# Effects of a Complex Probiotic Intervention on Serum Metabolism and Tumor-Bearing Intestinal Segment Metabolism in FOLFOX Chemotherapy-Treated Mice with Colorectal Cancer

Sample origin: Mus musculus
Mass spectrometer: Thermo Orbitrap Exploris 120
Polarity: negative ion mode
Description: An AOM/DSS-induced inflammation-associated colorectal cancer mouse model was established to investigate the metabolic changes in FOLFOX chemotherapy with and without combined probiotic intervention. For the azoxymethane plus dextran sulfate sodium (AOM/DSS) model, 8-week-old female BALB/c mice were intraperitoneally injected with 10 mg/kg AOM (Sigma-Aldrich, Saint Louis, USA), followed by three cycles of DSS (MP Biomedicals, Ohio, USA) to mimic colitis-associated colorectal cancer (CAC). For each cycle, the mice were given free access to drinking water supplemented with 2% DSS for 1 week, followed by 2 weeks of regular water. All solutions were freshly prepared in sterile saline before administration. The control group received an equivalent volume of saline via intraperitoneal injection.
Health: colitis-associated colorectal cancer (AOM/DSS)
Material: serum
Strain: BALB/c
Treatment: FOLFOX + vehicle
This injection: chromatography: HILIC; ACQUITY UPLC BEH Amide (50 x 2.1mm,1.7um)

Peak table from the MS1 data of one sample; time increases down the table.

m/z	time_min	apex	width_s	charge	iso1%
676.322	1.85	4.6e5	3	-	-
262.059	1.85	4.3e5	3	-	-
959.641	1.85	3.7e5	4	-	-
217.061	1.85	3.6e5	8	-	-
606.230	1.85	3.4e5	3	-	-
608.354	1.85	3.0e5	3	-	-
88.003	1.85	2.9e5	13	-	-
227.200	1.85	2.8e5	12	-	-
615.277	1.85	2.6e5	3	-	-
566.346	1.85	2.3e5	3	-	-
631.250	1.85	2.2e5	3	-	-
716.361	1.85	2.1e5	3	-	-
272.087	1.85	2.0e5	10	-	-
147.029	1.85	1.9e5	11	-	-
154.036	1.85	1.8e5	5	-	-
183.015	1.85	1.6e5	11	-	-
636.346	1.86	2.1e6	4	1	29
1019.606	1.86	1.5e6	3	1	57
598.370	1.86	9.3e5	5	1	47
231.076	1.86	9.1e5	3	-	-
612.302	1.86	8.8e5	3	-	-
995.606	1.86	7.7e5	4	1	56
156.990	1.86	7.4e5	15	-	-
659.510	1.86	7.3e5	5	1	39
155.001	1.86	6.9e5	9	-	-
461.106	1.86	6.6e5	3	-	-
201.024	1.86	5.5e5	10	-	-
138.055	1.86	5.0e5	3	-	-
372.158	1.86	3.8e5	3	-	-
494.322	1.86	3.6e5	5	-	-
712.331	1.86	3.5e5	3	-	-
127.947	1.86	2.9e5	9	-	-
537.328	1.86	2.9e5	3	-	-
588.360	1.86	2.9e5	4	-	-
286.103	1.86	2.6e5	3	-	-
606.337	1.86	2.5e5	3	-	-
277.216	1.86	1.8e5	13	-	-
1097.620	1.87	2.0e6	3	1	75
708.347	1.87	1.1e6	3	-	-
156.066	1.87	1.0e6	3	-	-
652.320	1.87	8.6e5	4	1	27
1145.680	1.87	7.5e5	3	1	61
1124.638	1.87	6.9e5	5	-	-
630.373	1.87	6.2e5	4	-	-
540.327	1.87	6.2e5	5	1	39
327.231	1.87	5.2e5	12	-	-
724.322	1.87	5.0e5	3	-	-
1091.607	1.87	4.9e5	3	-	-
576.329	1.87	4.0e5	3	-	-
975.638	1.87	3.9e5	3	-	-
481.234	1.87	3.7e5	3	-	-
450.297	1.87	3.7e5	3	-	-
887.681	1.87	3.3e5	7	-	-
235.972	1.87	3.0e5	9	-	-
179.031	1.87	2.0e5	9	-	-
297.205	1.87	1.9e5	3	-	-
197.092	1.87	1.7e5	5	-	-
138.587	1.87	1.6e5	3	-	-
605.321	1.88	2.1e6	3	-	-
552.306	1.88	1.7e6	4	1	28
256.235	1.88	1.4e6	86	-	-
572.347	1.88	1.3e6	3	-	-
1125.652	1.88	1.1e6	2	-	-
1097.684	1.88	1.1e6	2	1	58
552.329	1.88	1.0e6	4	1	29
248.095	1.88	9.5e5	3	-	-
1073.625	1.88	8.0e5	3	-	-
219.174	1.88	4.7e5	10	-	-
1048.640	1.88	4.3e5	5	-	-
460.282	1.88	3.8e5	3	-	-
106.040	1.88	3.7e5	8	-	-
95.025	1.88	2.2e5	13	-	-
86.024	1.88	1.7e5	9	-	-
205.159	1.88	1.7e5	7	-	-
664.378	1.89	1.4e6	5	-	-
528.306	1.89	1.1e6	5	-	-
437.265	1.89	1.1e6	3	-	-
1101.647	1.89	1.0e6	2	-	-
99.045	1.89	9.6e5	3	-	-
680.351	1.89	8.4e5	4	-	-
284.266	1.89	8.1e5	86	-	-
1127.660	1.89	7.9e5	3	1	77
777.572	1.89	7.3e5	3	-	-
594.374	1.89	5.9e5	4	-	-
211.108	1.89	5.4e5	21	-	-
610.370	1.89	4.5e5	7	1	60
775.558	1.89	4.5e5	3	-	-
237.089	1.89	3.9e5	3	-	-
288.618	1.89	3.2e5	3	-	-
98.024	1.91	1.6e6	19	-	-
606.374	1.91	1.5e6	5	1	45
176.038	1.91	1.2e6	2	-	-
565.361	1.91	8.0e5	5	-	-
103.035	1.91	7.8e5	23	-	-
897.543	1.92	2.0e6	3	-	-
101.172	1.92	1.4e6	3	-	-
221.640	1.93	1.6e6	3	-	-
895.530	1.93	1.4e6	3	-	-
967.548	1.93	1.4e6	3	1	36
1079.666	1.93	1.1e6	3	-	-
158.060	1.93	5.4e5	19	-	-
98.840	1.93	3.5e5	3	-	-
674.385	1.94	2.0e6	4	1	46
672.370	1.94	8.4e5	3	-	-
275.021	1.94	5.6e5	4	-	-
452.276	1.95	1.8e6	3	-	-
506.323	1.95	1.4e6	5	1	45
152.022	1.95	7.8e5	5	-	-
600.327	1.95	5.6e5	4	-	-
855.497	1.96	1.6e6	3	1	58
782.495	1.96	1.5e6	4	-	-
249.087	1.96	7.8e5	3	-	-
806.493	1.96	4.8e5	5	-	-
660.346	1.96	3.8e5	3	-	-
88.004	1.96	2.3e5	4	-	-
1043.604	1.97	1.9e6	3	1	46
786.401	1.97	1.6e6	3	1	31
810.525	1.97	1.5e6	7	-	-
297.096	1.97	1.4e6	3	-	-
95.615	1.97	1.3e6	2	-	-
576.329	1.97	1.2e6	5	1	36
566.344	1.97	9.5e5	3	-	-
1063.688	1.97	9.2e5	3	-	-
254.032	1.97	7.3e5	3	-	-
119.297	1.97	6.4e5	3	-	-
214.107	1.97	5.8e5	12	-	-
1141.683	1.97	5.7e5	3	-	-
494.322	1.97	5.1e5	3	-	-
1023.630	1.97	4.3e5	3	-	-
469.098	1.97	3.9e5	5	-	-
133.050	1.97	3.8e5	4	-	-
131.034	1.97	3.0e5	5	-	-
435.249	1.97	2.9e5	3	-	-
304.235	1.97	2.8e5	6	-	-
297.242	1.97	2.7e5	5	-	-
116.631	1.98	1.4e6	3	-	-
409.234	1.98	1.2e6	4	-	-
138.587	1.98	7.7e5	4	-	-
116.742	1.98	7.4e5	3	-	-
653.319	1.98	7.3e5	3	-	-
904.564	1.98	5.1e5	3	-	-
712.331	1.98	4.0e5	3	-	-
236.104	1.98	3.1e5	3	-	-
598.370	1.98	3.1e5	7	-	-
244.081	1.98	3.1e5	5	-	-
75.008	1.98	3.0e5	4	-	-
159.029	1.98	2.9e5	3	-	-
125.899	1.98	1.9e5	4	-	-
831.499	1.99	1.5e6	3	1	68
537.328	1.99	1.5e6	4	1	26
632.339	1.99	1.1e6	3	-	-
568.393	1.99	6.3e5	3	-	-
1048.659	1.99	5.5e5	3	-	-
158.081	1.99	5.3e5	5	-	-
999.635	1.99	5.3e5	3	1	57
155.001	1.99	3.3e5	3	-	-
379.210	1.99	3.2e5	3	-	-
136.891	1.99	2.5e5	3	-	-
117.055	2.00	2.0e6	3	-	-
566.380	2.00	1.6e6	3	1	27
1052.647	2.00	1.5e6	4	-	-
798.379	2.00	1.1e6	3	1	45
807.499	2.00	9.5e5	2	1	65
498.260	2.00	8.7e5	3	-	-
494.359	2.00	7.5e5	3	-	-
394.102	2.00	5.9e5	3	-	-
825.398	2.00	5.8e5	3	-	-
106.040	2.00	5.5e5	3	-	-
612.301	2.00	5.3e5	3	-	-
528.285	2.00	5.1e5	3	-	-
109.040	2.00	4.6e5	13	-	-
87.045	2.00	4.4e5	4	-	-
113.024	2.00	3.3e5	5	-	-
219.174	2.00	3.2e5	43	-	-
466.292	2.02	1.8e6	3	1	24
325.087	2.02	1.3e6	16	-	-
151.060	2.02	1.1e6	3	-	-
303.048	2.02	7.0e5	5	-	-
628.307	2.02	5.9e5	3	-	-
201.024	2.02	4.3e5	5	-	-
461.247	2.02	2.5e5	4	-	-
615.276	2.02	2.3e5	6	-	-
305.046	2.02	1.8e5	3	-	-
142.050	2.02	1.3e5	3	-	-
249.077	2.03	2.1e6	3	-	-
526.312	2.03	1.6e6	3	1	22
947.605	2.03	1.1e6	2	1	46
231.991	2.03	9.2e5	4	-	-
744.355	2.03	8.9e5	3	-	-
570.339	2.03	7.4e5	2	-	-
516.320	2.03	6.9e5	3	-	-
171.026	2.03	6.8e5	9	-	-
582.340	2.03	6.7e5	3	1	44
217.051	2.03	6.0e5	3	-	-
330.067	2.03	5.3e5	7	-	-
357.103	2.03	3.3e5	5	-	-
226.995	2.03	3.0e5	6	-	-
617.272	2.03	2.9e5	5	-	-
275.056	2.03	2.9e5	4	-	-
788.540	2.03	2.2e5	5	-	-
